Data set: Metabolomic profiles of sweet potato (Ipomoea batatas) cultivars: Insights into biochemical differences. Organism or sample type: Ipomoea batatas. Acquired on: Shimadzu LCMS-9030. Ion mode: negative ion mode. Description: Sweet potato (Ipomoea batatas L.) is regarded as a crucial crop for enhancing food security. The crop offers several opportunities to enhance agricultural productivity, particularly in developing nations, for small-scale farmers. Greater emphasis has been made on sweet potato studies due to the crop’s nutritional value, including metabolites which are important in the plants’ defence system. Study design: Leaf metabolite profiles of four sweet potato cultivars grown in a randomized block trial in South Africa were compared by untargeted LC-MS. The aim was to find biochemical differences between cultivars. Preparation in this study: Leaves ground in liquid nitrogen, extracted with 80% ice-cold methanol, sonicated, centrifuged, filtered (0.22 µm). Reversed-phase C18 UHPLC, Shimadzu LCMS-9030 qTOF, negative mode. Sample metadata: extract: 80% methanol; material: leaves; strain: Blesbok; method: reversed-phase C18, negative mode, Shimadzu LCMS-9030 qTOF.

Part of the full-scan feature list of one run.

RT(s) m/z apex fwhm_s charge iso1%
233 517.9955 9.1e2 8 - -
233 993.2329 2.5e3 6 1 55
233 820.2160 1.8e3 3 - -
233 514.9247 1.2e3 1 - -
233 437.2034 9.3e2 8 - -
233 519.2515 9.2e2 2 - -
233 517.7592 1.7e3 10 - -
233 439.1813 9.3e2 5 - -
233 517.8348 8.8e2 9 - -
233 887.2571 8.6e2 1 - -
233 928.1896 1.6e3 4 1 39
233 553.0921 1.1e3 2 - -
233 518.5746 8.9e2 10 - -
234 519.1927 2.3e3 5 - -
234 511.0928 1.5e3 4 - -
234 899.2279 1.4e3 3 - -
234 725.1732 1.4e3 6 - -
234 598.1065 1.2e3 10 - -
234 557.1316 1.0e3 7 - -
234 520.1876 9.3e2 5 - -
234 512.7380 9.0e2 2 - -
234 469.1367 8.6e2 4 - -
234 990.2412 1.9e3 4 1 57
234 635.1426 1.4e3 5 - -
234 875.2068 8.1e2 6 - -
234 173.0453 1.1e3 4 - -
234 871.2232 1.0e3 4 - -
234 605.1183 8.9e2 3 - -
234 474.1131 2.4e3 5 - -
234 339.1091 1.3e3 5 - -
234 855.1878 1.3e3 9 - -
234 595.1321 1.2e3 4 - -
234 611.1188 1.1e3 12 - -
234 221.0852 1.1e3 9 - -
235 513.1049 2.9e3 20 - -
235 627.1115 1.4e3 10 1 35
235 347.0778 1.1e3 4 2 58
235 769.2032 1.0e3 2 - -
235 515.8608 2.9e3 10 - -
235 511.0894 1.6e3 8 - -
235 679.1608 8.5e2 6 - -
235 863.1704 2.2e3 5 1 50
235 989.3337 1.1e3 5 - -
235 596.1355 1.1e3 6 - -
235 820.2251 9.6e2 3 - -
235 884.1302 9.1e2 4 - -
235 821.1065 8.8e2 3 - -
235 551.0971 1.8e3 8 - -
235 829.0956 1.5e3 3 1 57
235 514.6147 1.5e3 11 - -
235 953.2211 1.4e3 4 - -
235 357.1562 1.2e3 5 - -
235 512.6012 1.1e3 2 - -
235 857.1972 1.0e3 11 - -
235 371.0778 8.8e2 6 - -
236 304.9799 3.0e3 4 1 21
236 515.6828 2.1e3 2 - -
236 541.1919 1.7e3 10 - -
236 531.1435 1.3e3 2 - -
236 509.2258 8.7e2 4 - -
236 515.9090 2.2e3 2 - -
236 510.0915 1.7e3 5 - -
236 723.1592 1.5e3 9 - -
236 903.1079 1.1e3 4 - -
236 469.1713 9.5e2 6 - -
236 870.2594 8.1e2 2 - -
236 895.1482 7.8e2 1 - -
236 430.1476 1.2e3 5 - -
236 515.5498 1.0e3 2 - -
236 367.1039 1.5e3 7 - -
236 945.2743 1.4e3 5 1 54
236 437.0926 1.2e3 4 - -
236 865.1821 1.0e3 9 - -
236 465.1454 9.8e2 4 - -
236 687.1150 8.7e2 10 - -
236 467.1139 2.5e3 5 - -
236 285.0407 1.7e3 4 - -
236 547.1095 1.5e3 5 1 40
236 805.1688 1.4e3 3 - -
236 717.1474 1.4e3 5 - -
236 649.1581 1.3e3 6 - -
236 593.1512 1.1e3 4 - -
236 531.0759 8.3e2 8 - -
236 455.1565 7.9e2 14 - -
237 371.1358 2.8e3 5 1 26
237 887.2440 2.2e3 4 1 53
237 839.2043 1.5e3 7 - -
237 558.1275 1.3e3 7 - -
237 709.2751 1.2e3 6 - -
237 563.1782 1.0e3 6 - -
237 488.1293 9.0e2 6 - -
237 516.6354 1.8e3 3 - -
237 869.2501 1.4e3 5 - -
237 561.1990 1.1e3 9 - -
237 513.1632 1.1e3 11 - -
237 999.2185 1.0e3 2 - -
237 797.1969 9.4e2 5 - -
237 517.5920 8.6e2 2 - -
237 625.1225 2.6e3 7 - -
237 957.2733 1.2e3 5 - -
